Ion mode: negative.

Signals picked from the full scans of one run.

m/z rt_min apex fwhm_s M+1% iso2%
208.060 2.44 1.1e2 3 - -
303.070 2.47 8.2e1 3 - -
409.032 2.57 2.2e2 4 - -
408.019 2.58 2.1e3 2 - -
407.029 2.58 2.1e3 4 - -
865.976 2.58 4.0e2 3 36 34
479.040 2.58 3.4e2 4 21 -
463.046 2.58 3.2e2 4 22 -
485.986 2.58 2.8e2 2 - -
813.063 2.58 2.8e2 2 - -
1274.020 2.58 1.7e2 2 69 -
835.052 2.58 1.6e2 3 - -
851.022 2.58 1.5e2 3 28 -
410.028 2.58 1.2e2 3 - -
786.025 2.58 8.4e1 4 - -
422.022 2.59 4.0e2 5 16 18
504.944 2.59 2.1e2 4 - -
837.031 2.59 1.3e2 3 - -
477.026 2.60 2.0e2 4 - -
684.059 2.66 1.0e2 2 - -
316.073 2.67 2.5e2 3 - -
413.988 2.67 1.0e2 3 - -
315.065 2.68 9.5e2 5 - -
404.002 2.83 9.0e1 3 - -
479.089 2.87 3.6e2 3 - -
480.083 2.87 3.4e2 3 - -
727.186 2.98 2.0e2 3 - -
420.037 3.13 1.7e3 3 - -
421.049 3.13 3.4e2 3 - -
422.042 3.13 3.3e2 3 - -
436.038 3.14 4.5e2 3 13 18
508.095 3.15 4.3e2 4 15 18
323.132 3.16 4.0e2 3 - -
285.059 3.21 2.8e2 2 - -
285.024 3.26 7.3e1 2 - -
551.168 3.31 2.3e2 3 - -
343.063 3.31 6.8e1 4 - -
591.017 3.37 1.8e2 2 - -
493.090 3.38 2.8e3 3 - -
494.097 3.38 2.4e3 3 15 6
985.213 3.38 1.2e2 2 - -
995.076 3.38 1.1e2 3 - -
996.067 3.38 6.5e1 4 - -
492.064 3.39 5.3e3 3 - -
940.158 3.39 7.4e2 2 38 33
428.102 3.39 4.3e2 3 19 15
572.059 3.39 2.9e2 3 - -
993.071 3.39 2.7e2 3 - -
1442.147 3.39 1.9e2 3 - -
860.210 3.39 1.9e2 3 38 -
964.126 3.39 9.2e1 3 - -
248.846 3.39 8.7e1 4 - -
1489.201 3.39 6.9e1 2 - -
448.041 3.40 3.3e3 3 - -
449.029 3.40 2.3e3 2 - -
447.686 3.40 1.2e3 2 - -
815.152 3.40 6.5e2 4 36 23
447.548 3.40 5.6e2 2 - -
895.109 3.40 5.3e2 3 38 -
527.010 3.40 2.9e2 3 25 -
917.090 3.40 2.0e2 4 41 68
463.049 3.40 1.4e2 3 22 26
259.011 3.40 1.4e2 3 - -
1397.085 3.40 1.3e2 3 82 -
933.069 3.40 1.0e2 4 45 45
290.985 3.40 1.0e2 3 - -
927.101 3.40 9.0e1 2 - -
240.997 3.40 7.1e1 3 - -
948.022 3.41 4.8e2 3 40 31
450.049 3.41 3.5e2 4 - -
479.045 3.41 3.0e2 5 22 19
388.070 3.41 1.8e2 3 - -
1396.089 3.41 9.5e1 2 - -
545.968 3.42 1.8e2 6 - -
451.052 3.43 2.3e2 7 17 14
223.060 3.45 2.3e2 3 - -
901.261 3.48 9.3e1 2 - -
388.073 3.52 3.7e2 4 - -
755.200 3.55 1.1e2 3 - -
521.197 3.68 7.6e1 2 - -
508.098 3.70 1.1e2 4 - -
771.194 3.74 3.9e2 3 39 10
838.132 3.74 9.0e1 4 - -
739.203 3.75 1.8e3 3 37 9
839.128 3.75 8.1e1 2 - -
450.056 3.80 9.5e1 2 - -
434.060 3.80 8.7e1 3 - -
551.173 3.82 2.2e2 5 31 -
811.302 3.82 6.4e1 2 - -
221.077 3.83 9.1e1 3 - -
386.111 3.84 1.6e3 4 - -
205.041 3.84 1.4e3 3 - -
223.055 3.84 1.3e3 3 - -
824.143 3.84 8.4e2 3 46 17
247.058 3.84 6.3e2 4 - -
1210.269 3.84 5.0e2 3 99 44
871.156 3.84 4.2e2 3 47 45
190.023 3.84 4.1e2 4 - -
387.121 3.84 3.6e2 4 - -
206.055 3.84 2.8e2 4 18 -
265.072 3.84 2.3e2 4 - -
325.091 3.84 2.3e2 4 - -
769.218 3.84 1.9e2 3 45 -
224.065 3.84 1.8e2 3 - -
772.235 3.84 1.6e2 2 - -
295.082 3.84 1.2e2 3 - -
1596.389 3.84 1.2e2 2 - -
248.065 3.84 1.1e2 3 20 -
795.191 3.84 1.1e2 3 - -
875.159 3.84 7.5e1 3 - -
869.165 3.84 6.8e1 3 - -
164.046 3.85 2.3e2 4 - -
607.162 3.85 1.2e2 4 - -
427.100 3.85 1.1e2 4 - -
860.120 3.85 1.0e2 4 85 68
473.083 3.85 7.6e1 4 - -
520.996 3.85 7.0e1 4 - -
526.035 3.85 6.5e1 6 - -
530.032 3.86 3.8e2 5 - -
531.037 3.86 2.4e2 5 - -
468.148 3.88 1.8e2 3 - -
593.148 3.88 8.5e1 3 - -
232.071 3.89 1.9e2 3 - -
233.068 3.89 1.2e2 4 - -
755.203 3.90 1.4e2 3 40 -
478.056 3.92 1.4e3 2 - -
479.058 3.92 9.6e2 3 19 34
509.051 3.92 2.3e2 4 24 26
493.056 3.92 1.9e2 4 25 -
575.976 3.92 1.8e2 4 - -
873.161 3.93 2.7e2 3 41 30
506.113 3.93 1.9e2 3 - -
861.162 3.93 9.7e1 4 45 -
389.122 3.96 1.5e2 3 - -
551.172 3.97 8.5e1 3 - -
484.030 3.97 2.2e2 3 47 -
385.104 3.98 1.7e3 3 - -
205.047 3.98 5.1e2 3 - -
223.059 3.98 4.7e2 3 13 -
386.115 3.98 4.2e2 3 23 -
824.147 3.98 2.2e2 3 - -
247.061 3.98 1.9e2 3 - -
609.140 3.98 1.8e2 4 - -
190.025 3.98 1.2e2 3 - -
853.165 3.98 1.1e2 3 - -
164.046 3.98 8.7e1 2 12 -
206.055 3.98 7.9e1 3 - -
474.000 3.98 6.8e1 2 - -
755.195 3.99 4.0e3 3 33 10
808.112 3.99 1.2e2 4 70 -
855.138 3.99 7.8e1 3 - -
519.183 4.00 1.9e2 3 28 -
681.234 4.00 1.6e2 4 38 -
357.130 4.00 7.2e1 3 - -
431.188 4.03 4.1e2 3 24 -
385.185 4.03 2.9e2 2 - -
484.100 4.03 1.1e2 3 - -
223.134 4.03 6.4e1 3 - -
369.080 4.04 7.0e2 3 21 -
474.108 4.08 6.6e1 3 - -
533.168 4.12 1.1e2 4 - -
533.162 4.13 1.2e2 3 - -
825.241 4.16 1.2e2 4 31 -
648.158 4.16 1.0e2 4 72 -
1341.340 4.16 9.8e1 4 78 -
369.080 4.17 3.0e2 3 - -
460.130 4.17 1.6e2 4 21 19
513.203 4.20 1.1e2 3 - -
533.166 4.20 8.2e1 3 - -
593.146 4.26 1.2e3 4 31 9
322.091 4.27 2.6e2 3 - -
420.035 4.29 1.0e2 3 32 -
475.169 4.40 9.0e1 2 - -
521.199 4.44 6.8e1 4 - -
797.319 4.47 1.4e2 3 58 -
480.057 4.51 1.9e3 4 23 16
575.981 4.51 1.7e2 4 35 -
578.979 4.51 7.9e1 4 - -
477.045 4.52 3.6e3 2 - -
446.040 4.52 1.2e3 3 - -
478.060 4.52 1.0e3 4 - -
447.049 4.52 8.1e2 3 - -
479.060 4.52 7.2e2 3 - -
448.058 4.52 4.5e2 4 - -
509.052 4.52 1.6e2 4 - -
543.056 4.52 6.4e1 5 - -
464.073 4.53 1.1e2 4 - -
485.108 4.56 7.0e1 4 - -
431.190 4.57 4.2e2 3 22 -
510.055 4.57 9.2e1 4 - -
485.114 4.57 7.9e1 3 - -
577.145 4.61 3.2e3 3 - -
578.156 4.61 1.0e3 4 26 5
676.073 4.61 1.8e2 3 - -
677.076 4.61 1.6e2 4 - -
565.192 4.66 1.1e2 5 - -
521.203 4.68 1.4e2 5 41 -
329.139 4.69 1.7e2 4 - -
521.197 4.70 1.5e2 5 40 -
533.166 4.79 9.9e1 5 31 -
483.995 4.88 2.3e2 6 - -
455.998 4.88 1.0e2 5 - -
745.062 4.89 7.8e1 5 - -
510.190 4.89 7.3e1 3 21 -
732.056 4.90 2.0e3 4 61 21
339.071 4.90 7.2e2 4 18 -
703.107 4.90 4.4e2 4 32 10
701.123 4.90 2.3e2 4 - -
463.936 4.90 1.6e2 5 26 76
741.056 4.90 1.6e2 4 49 79
392.973 4.90 1.4e2 5 - -
165.051 4.90 1.3e2 4 - -
728.065 4.90 1.2e2 4 64 -
702.112 4.90 9.9e1 5 - -
164.042 4.90 7.7e2 4 - -
224.064 4.90 6.1e2 5 - -
133.013 4.90 5.1e2 9 - -
730.051 4.90 3.7e2 8 - -
208.035 4.90 3.6e2 4 - -
179.068 4.90 3.1e2 4 - -
115.003 4.90 2.2e2 4 4 -
436.966 4.90 1.7e2 4 - -
149.023 4.90 1.6e2 5 11 -
517.131 4.90 1.5e2 5 30 -
225.062 4.90 1.4e2 4 - -
440.968 4.90 1.4e2 5 24 -
439.986 4.90 1.3e2 3 - -
768.035 4.90 1.1e2 4 - -
223.418 4.90 1.0e2 3 - -
428.111 4.90 1.0e2 5 - -
736.062 4.90 9.6e1 4 - -
737.069 4.90 9.5e1 3 - -
1073.150 4.90 8.7e1 4 - -
561.117 4.90 8.5e1 4 - -
1071.133 4.90 8.3e1 3 - -
649.173 4.90 7.9e1 5 32 -
163.039 4.90 7.3e1 5 - -
421.993 4.90 7.2e1 5 34 -
1075.156 4.90 7.1e1 3 - -
677.130 4.91 1.7e3 4 35 -
427.099 4.91 4.1e2 8 - -
731.051 4.91 3.1e2 8 - -
222.053 4.91 1.6e2 4 - -
401.125 4.91 1.5e2 4 20 -
394.981 4.91 1.5e2 3 - -
1070.127 4.91 6.4e1 4 - -
445.117 4.92 9.1e1 6 36 -
701.107 4.97 7.7e1 5 - -
703.110 4.98 1.5e2 4 - -
533.163 4.98 7.1e1 3 - -
428.104 4.99 6.5e1 5 - -
357.136 5.07 1.1e2 5 - -
416.109 5.12 6.6e1 5 - -
469.207 5.14 9.0e1 4 - -
462.086 5.28 1.6e3 4 - -
464.089 5.28 3.2e2 4 19 -
500.154 5.28 1.2e2 6 - -
478.085 5.28 6.1e2 5 20 19
500.155 5.41 1.8e2 5 32 -
492.107 5.70 7.9e1 3 - -
508.097 5.71 1.3e2 5 21 -
591.169 5.74 4.1e2 6 26 9
116.928 5.97 6.7e1 38 - -
476.085 5.99 4.2e3 5 - -
478.104 5.99 1.3e3 6 - -
477.102 6.00 1.4e3 6 - -
492.099 6.00 1.2e3 8 - -
479.113 6.00 2.6e2 6 - -
494.101 6.00 2.5e2 7 20 13
575.025 6.00 2.2e2 6 37 25
480.108 6.00 1.1e2 6 - -
493.105 6.03 2.8e2 8 - -
519.317 6.29 7.2e1 9 - -
444.138 6.83 7.8e1 5 - -
116.928 8.30 8.8e1 159 - -
530.086 8.95 1.1e2 16 - -
197.811 9.70 7.3e1 8 - -
197.809 9.98 6.6e1 11 - -
197.809 10.26 8.5e1 34 - -
170.833 10.27 7.0e1 92 - -
170.836 10.32 6.5e1 7 - -
170.833 10.65 7.5e1 30 - -
197.808 10.66 8.3e1 41 - -
162.840 10.81 6.9e1 33 - -
195.811 10.93 7.1e1 36 - -
170.834 10.95 8.1e1 4 - -
172.832 11.09 7.8e1 8 - -
160.842 11.17 6.8e1 76 - -
162.839 11.19 6.8e1 58 - -
197.805 11.30 8.5e1 9 - -
195.809 11.30 6.7e1 2 - -
195.811 11.40 7.0e1 9 - -
172.832 11.47 6.8e1 23 - -
197.808 11.53 7.8e1 42 - -
265.148 11.55 8.5e1 37 - -
195.812 11.57 7.4e1 42 - -
168.836 11.63 6.5e1 37 - -
160.842 11.71 6.9e1 30 - -
197.808 12.02 7.7e1 28 - -
160.843 12.27 6.6e1 8 - -
172.831 12.31 8.4e1 48 - -
172.834 12.36 7.6e1 5 - -
197.808 12.59 6.4e1 10 - -
485.283 12.84 7.9e1 30 - -
485.278 13.00 8.0e1 9 - -
172.831 13.06 1.1e2 40 - -
485.284 13.12 9.3e1 24 - -
263.164 13.21 1.3e2 14 - -
168.837 13.87 9.8e1 186 - -
172.831 13.90 1.2e2 147 - -
136.875 14.16 6.6e1 51 - -
405.267 14.36 1.7e2 50 28 -
405.265 14.46 1.5e2 5 - -
170.833 14.50 1.5e2 188 - -
655.422 14.56 1.1e2 5 48 -
656.420 14.62 6.7e1 5 - -
134.883 14.75 7.6e1 4 - -
903.685 15.01 6.6e1 10 - -
887.652 15.06 6.7e1 8 - -
168.837 15.16 8.7e1 23 - -
134.894 15.20 6.6e1 17 - -
395.258 15.21 1.4e2 7 34 -
170.834 15.21 1.4e2 34 - -
904.683 15.26 8.8e1 10 - -
479.368 15.33 6.9e1 14 32 -
168.835 15.34 7.5e1 15 - -
116.925 15.35 2.8e2 93 - -
405.266 15.36 3.2e2 49 - -
170.834 15.36 1.0e2 26 - -
683.510 15.36 9.1e1 26 - -
886.684 15.42 1.0e2 5 - -
494.104 15.45 7.4e1 20 - -
669.509 15.47 7.3e1 19 - -
628.443 15.47 6.7e1 13 - -
168.838 15.51 6.9e1 19 - -
406.270 15.53 8.8e1 33 - -
684.526 15.55 8.9e1 12 - -
465.335 15.58 6.5e1 9 - -
160.844 15.62 6.6e1 6 - -
381.276 15.64 9.6e1 7 - -
381.282 15.64 9.6e1 6 - -
406.270 15.65 8.5e1 21 - -
697.509 15.65 6.9e1 8 - -
263.165 15.66 8.2e1 47 - -
465.334 15.74 6.9e1 5 - -
905.696 15.78 8.0e1 2 - -
494.105 15.80 1.4e2 7 - -
492.108 15.80 1.4e2 24 - -
832.628 15.80 8.6e1 17 - -
263.162 15.80 8.1e1 4 - -
808.392 15.80 7.2e1 4 - -
810.383 15.80 7.1e1 4 - -
845.608 15.81 1.6e2 8 - -
699.502 15.85 7.0e1 6 - -
409.274 15.85 9.7e1 6 - -
481.335 15.86 7.2e1 9 34 -
195.811 15.87 9.6e1 20 - -
697.502 15.91 8.1e1 5 - -
263.166 15.91 8.2e1 8 27 -
916.658 15.91 7.3e1 19 91 -
808.396 15.93 9.0e1 5 - -
453.336 15.94 9.4e1 7 37 -
467.314 15.96 4.9e2 8 32 -
655.506 15.96 3.2e2 17 53 18
916.650 15.96 7.3e1 3 - -
808.386 15.97 1.0e2 3 - -
905.685 15.97 9.3e1 31 - -
901.651 15.97 8.7e1 7 - -
699.512 15.97 6.9e1 5 - -
221.840 15.97 6.4e1 9 - -
451.334 16.00 7.5e1 6 - -
263.164 16.01 8.5e1 13 - -
684.527 16.02 4.4e2 13 - -
917.669 16.02 7.3e1 9 64 -
134.894 16.04 1.4e2 29 - -
409.273 16.04 8.1e1 5 33 -
832.624 16.05 1.2e2 16 - -
847.623 16.05 6.7e1 8 - -
809.383 16.09 1.0e2 6 - -
915.653 16.10 1.2e2 6 - -
683.502 16.13 1.8e3 18 49 15
697.501 16.13 7.7e1 10 - -
467.318 16.14 1.2e2 13 - -
808.370 16.15 2.1e2 12 58 81
219.845 16.15 7.8e1 16 - -
199.806 16.16 1.0e2 11 - -
811.375 16.16 8.7e1 16 - -
772.405 16.17 6.4e1 4 - -
669.510 16.18 9.2e1 17 - -
846.622 16.18 2.0e2 53 41 -
481.330 16.18 1.5e2 11 39 -
846.349 16.18 7.5e1 14 - -
832.634 16.19 1.3e2 15 - -
573.431 16.20 1.5e3 21 24 5
572.420 16.22 3.5e3 21 - -
847.629 16.22 7.6e1 18 - -
809.372 16.24 8.6e1 6 - -
162.839 16.25 1.7e2 33 - -
263.164 16.25 9.2e1 25 - -
221.840 16.25 6.9e1 15 - -
